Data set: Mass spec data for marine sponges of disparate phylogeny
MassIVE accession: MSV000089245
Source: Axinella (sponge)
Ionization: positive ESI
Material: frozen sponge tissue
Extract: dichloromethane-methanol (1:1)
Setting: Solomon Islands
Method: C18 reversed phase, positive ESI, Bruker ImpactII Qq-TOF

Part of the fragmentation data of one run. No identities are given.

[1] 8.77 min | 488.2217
Peak: 136.061, Intensity: 100
Peak: 488.220, Intensity: 24
Peak: 486.222, Intensity: 22
Peak: 137.064, Intensity: 6
Peak: 406.296, Intensity: 6

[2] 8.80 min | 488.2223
Peak: 136.062, Intensity: 100
Peak: 488.222, Intensity: 23
Peak: 486.223, Intensity: 20
Peak: 137.062, Intensity: 6
Peak: 406.297, Intensity: 5

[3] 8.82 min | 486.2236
Peak: 136.061, Intensity: 100
Peak: 486.222, Intensity: 25
Peak: 137.063, Intensity: 7

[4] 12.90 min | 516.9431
Peak: 242.974, Intensity: 100
Peak: 244.971, Intensity: 80
Peak: 179.002, Intensity: 56
Peak: 206.997, Intensity: 48
Peak: 143.026, Intensity: 31
Peak: 180.999, Intensity: 28
Peak: 208.994, Intensity: 24
Peak: 246.968, Intensity: 14
Peak: 516.942, Intensity: 12
Peak: 171.020, Intensity: 11
Peak: 243.978, Intensity: 8
Peak: 145.023, Intensity: 8
Peak: 144.032, Intensity: 7
Peak: 180.005, Intensity: 5
Peak: 245.976, Intensity: 5
Peak: 255.951, Intensity: 5
Peak: 514.944, Intensity: 5
Peak: 272.978, Intensity: 5
Peak: 274.975, Intensity: 5
Peak: 257.948, Intensity: 4

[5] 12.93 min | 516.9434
Peak: 242.974, Intensity: 100
Peak: 244.971, Intensity: 79
Peak: 179.002, Intensity: 61
Peak: 206.997, Intensity: 52
Peak: 181.000, Intensity: 33
Peak: 143.026, Intensity: 32
Peak: 208.994, Intensity: 25
Peak: 246.968, Intensity: 16
Peak: 516.943, Intensity: 11
Peak: 171.021, Intensity: 10
Peak: 144.033, Intensity: 9
Peak: 145.023, Intensity: 8
Peak: 243.978, Intensity: 8
Peak: 245.974, Intensity: 6
Peak: 257.949, Intensity: 6
Peak: 255.952, Intensity: 5
Peak: 272.979, Intensity: 5
Peak: 208.001, Intensity: 5
Peak: 180.005, Intensity: 5
Peak: 146.976, Intensity: 4
Peak: 514.946, Intensity: 4

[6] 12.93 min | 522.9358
Peak: 246.968, Intensity: 100
Peak: 244.971, Intensity: 97
Peak: 180.999, Intensity: 50
Peak: 208.994, Intensity: 40
Peak: 182.997, Intensity: 24
Peak: 245.974, Intensity: 23
Peak: 520.936, Intensity: 22
Peak: 179.002, Intensity: 21
Peak: 145.023, Intensity: 21
Peak: 143.025, Intensity: 20
Peak: 206.997, Intensity: 19
Peak: 210.991, Intensity: 18
Peak: 248.965, Intensity: 16
Peak: 242.974, Intensity: 15
Peak: 247.971, Intensity: 14
Peak: 104.107, Intensity: 12
Peak: 182.003, Intensity: 8
Peak: 146.029, Intensity: 8
Peak: 171.020, Intensity: 8
Peak: 209.997, Intensity: 7
Peak: 243.977, Intensity: 7
Peak: 522.933, Intensity: 6

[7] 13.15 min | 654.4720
Peak: 184.073, Intensity: 100
Peak: 654.469, Intensity: 26
Peak: 125.001, Intensity: 5
Peak: 185.076, Intensity: 4

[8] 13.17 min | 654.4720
Peak: 184.073, Intensity: 100
Peak: 654.471, Intensity: 26
Peak: 185.075, Intensity: 6

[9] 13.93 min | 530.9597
Peak: 242.974, Intensity: 100
Peak: 244.971, Intensity: 83
Peak: 179.003, Intensity: 63
Peak: 206.998, Intensity: 52
Peak: 143.026, Intensity: 38
Peak: 181.000, Intensity: 35
Peak: 286.995, Intensity: 31
Peak: 208.995, Intensity: 26
Peak: 288.991, Intensity: 25
Peak: 201.995, Intensity: 18
Peak: 246.968, Intensity: 17
Peak: 203.993, Intensity: 15
Peak: 171.021, Intensity: 12
Peak: 530.959, Intensity: 9
Peak: 243.978, Intensity: 9
Peak: 245.975, Intensity: 8
Peak: 86.006, Intensity: 7
Peak: 146.977, Intensity: 7
Peak: 144.032, Intensity: 7
Peak: 145.023, Intensity: 6
Peak: 290.990, Intensity: 5
Peak: 528.962, Intensity: 5

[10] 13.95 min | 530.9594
Peak: 242.974, Intensity: 100
Peak: 244.971, Intensity: 83
Peak: 179.003, Intensity: 61
Peak: 206.998, Intensity: 45
Peak: 181.000, Intensity: 32
Peak: 286.994, Intensity: 28
Peak: 288.991, Intensity: 26
Peak: 143.026, Intensity: 26
Peak: 208.995, Intensity: 25
Peak: 201.995, Intensity: 20
Peak: 203.993, Intensity: 13
Peak: 246.968, Intensity: 13
Peak: 171.021, Intensity: 11
Peak: 530.957, Intensity: 8
Peak: 144.033, Intensity: 7
Peak: 243.978, Intensity: 7
Peak: 245.975, Intensity: 6
Peak: 290.989, Intensity: 6
Peak: 145.023, Intensity: 6
Peak: 180.006, Intensity: 6
Peak: 86.007, Intensity: 5

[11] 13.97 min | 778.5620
Peak: 448.283, Intensity: 100
Peak: 449.287, Intensity: 30
Peak: 184.074, Intensity: 14
Peak: 287.200, Intensity: 4

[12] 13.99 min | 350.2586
Peak: 350.258, Intensity: 100
Peak: 313.273, Intensity: 95
Peak: 239.236, Intensity: 81
Peak: 331.284, Intensity: 33
Peak: 95.086, Intensity: 20
Peak: 314.277, Intensity: 19
Peak: 131.002, Intensity: 17

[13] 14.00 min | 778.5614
Peak: 448.282, Intensity: 100
Peak: 449.285, Intensity: 26
Peak: 184.073, Intensity: 22
Peak: 287.197, Intensity: 4
Peak: 450.289, Intensity: 4

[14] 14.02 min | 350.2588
Peak: 350.257, Intensity: 100
Peak: 313.273, Intensity: 86
Peak: 239.237, Intensity: 80
Peak: 331.284, Intensity: 32
Peak: 314.276, Intensity: 23
Peak: 131.002, Intensity: 18
Peak: 240.240, Intensity: 17
Peak: 313.202, Intensity: 13

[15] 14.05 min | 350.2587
Peak: 350.258, Intensity: 100
Peak: 313.273, Intensity: 79
Peak: 239.237, Intensity: 73
Peak: 95.086, Intensity: 24
Peak: 331.283, Intensity: 19
Peak: 131.001, Intensity: 18

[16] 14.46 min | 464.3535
Peak: 432.326, Intensity: 100
Peak: 464.352, Intensity: 70
Peak: 433.329, Intensity: 32
Peak: 434.332, Intensity: 5

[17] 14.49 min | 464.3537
Peak: 432.326, Intensity: 100
Peak: 464.352, Intensity: 67
Peak: 433.330, Intensity: 33
Peak: 434.332, Intensity: 6

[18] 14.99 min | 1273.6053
Peak: 637.306, Intensity: 100
Peak: 581.243, Intensity: 39
Peak: 638.309, Intensity: 38
Peak: 1273.602, Intensity: 11
Peak: 582.246, Intensity: 11
Peak: 639.284, Intensity: 11

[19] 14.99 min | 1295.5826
Peak: 659.288, Intensity: 100
Peak: 660.292, Intensity: 34
Peak: 637.306, Intensity: 34
Peak: 638.309, Intensity: 21
Peak: 654.331, Intensity: 8
Peak: 661.294, Intensity: 7
Peak: 581.242, Intensity: 6
Peak: 1295.583, Intensity: 6
Peak: 655.335, Intensity: 6
Peak: 639.312, Intensity: 6

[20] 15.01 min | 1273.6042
Peak: 637.306, Intensity: 100
Peak: 581.244, Intensity: 37
Peak: 638.309, Intensity: 36
Peak: 582.247, Intensity: 11
Peak: 1273.602, Intensity: 10
Peak: 639.310, Intensity: 8

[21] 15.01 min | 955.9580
Peak: 637.306, Intensity: 100
Peak: 638.309, Intensity: 35
Peak: 581.243, Intensity: 29
Peak: 582.246, Intensity: 10
Peak: 639.313, Intensity: 8
Peak: 204.087, Intensity: 4

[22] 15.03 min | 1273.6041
Peak: 637.306, Intensity: 100
Peak: 581.243, Intensity: 40
Peak: 638.309, Intensity: 37
Peak: 582.247, Intensity: 12
Peak: 1273.603, Intensity: 11
Peak: 639.302, Intensity: 7

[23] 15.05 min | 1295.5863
Peak: 659.288, Intensity: 100
Peak: 637.306, Intensity: 36
Peak: 660.292, Intensity: 34
Peak: 638.310, Intensity: 21
Peak: 1295.586, Intensity: 9
Peak: 654.333, Intensity: 7
Peak: 661.295, Intensity: 6
Peak: 655.335, Intensity: 5
Peak: 639.311, Intensity: 4

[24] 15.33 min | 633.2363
Peak: 633.235, Intensity: 100
Peak: 546.227, Intensity: 33
Peak: 498.205, Intensity: 25
Peak: 497.198, Intensity: 14
Peak: 547.230, Intensity: 12
Peak: 502.236, Intensity: 12
Peak: 501.229, Intensity: 10
Peak: 499.208, Intensity: 7
Peak: 487.212, Intensity: 5
Peak: 486.206, Intensity: 4
Peak: 443.223, Intensity: 4
Peak: 259.970, Intensity: 3
Peak: 548.231, Intensity: 3
Peak: 503.239, Intensity: 3
Peak: 470.211, Intensity: 3
Peak: 488.217, Intensity: 3
Peak: 514.201, Intensity: 3
Peak: 529.221, Intensity: 2

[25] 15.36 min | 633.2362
Peak: 633.235, Intensity: 100
Peak: 546.227, Intensity: 37
Peak: 498.204, Intensity: 28
Peak: 497.198, Intensity: 19
Peak: 502.236, Intensity: 13
Peak: 547.231, Intensity: 12
Peak: 501.230, Intensity: 11
Peak: 499.209, Intensity: 11
Peak: 487.212, Intensity: 7
Peak: 486.206, Intensity: 5
Peak: 548.232, Intensity: 4
Peak: 503.241, Intensity: 3
Peak: 500.219, Intensity: 3
Peak: 514.201, Intensity: 3

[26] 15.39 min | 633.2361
Peak: 633.235, Intensity: 100
Peak: 546.227, Intensity: 33
Peak: 498.204, Intensity: 26
Peak: 497.198, Intensity: 17
Peak: 547.230, Intensity: 14
Peak: 502.235, Intensity: 12
Peak: 499.209, Intensity: 11
Peak: 501.228, Intensity: 10
Peak: 487.211, Intensity: 7
Peak: 514.201, Intensity: 4
Peak: 503.238, Intensity: 4
Peak: 548.232, Intensity: 3

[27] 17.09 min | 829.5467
Peak: 184.074, Intensity: 100
Peak: 829.543, Intensity: 19
Peak: 439.284, Intensity: 8
Peak: 185.076, Intensity: 8
Peak: 105.070, Intensity: 5
Peak: 86.097, Intensity: 4

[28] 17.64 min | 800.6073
Peak: 184.073, Intensity: 100
Peak: 800.604, Intensity: 13
Peak: 104.108, Intensity: 12
Peak: 798.637, Intensity: 9
Peak: 185.077, Intensity: 5

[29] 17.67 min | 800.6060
Peak: 184.074, Intensity: 100
Peak: 800.604, Intensity: 15
Peak: 104.108, Intensity: 13
Peak: 798.637, Intensity: 11
Peak: 185.077, Intensity: 5
Peak: 132.102, Intensity: 4

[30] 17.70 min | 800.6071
Peak: 184.073, Intensity: 100
Peak: 800.605, Intensity: 19
Peak: 104.108, Intensity: 17
Peak: 798.637, Intensity: 11
Peak: 132.102, Intensity: 6
Peak: 185.077, Intensity: 5

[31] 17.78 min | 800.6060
Peak: 184.073, Intensity: 100
Peak: 104.107, Intensity: 16
Peak: 800.604, Intensity: 14
Peak: 798.636, Intensity: 9
Peak: 185.077, Intensity: 6
Peak: 132.102, Intensity: 5
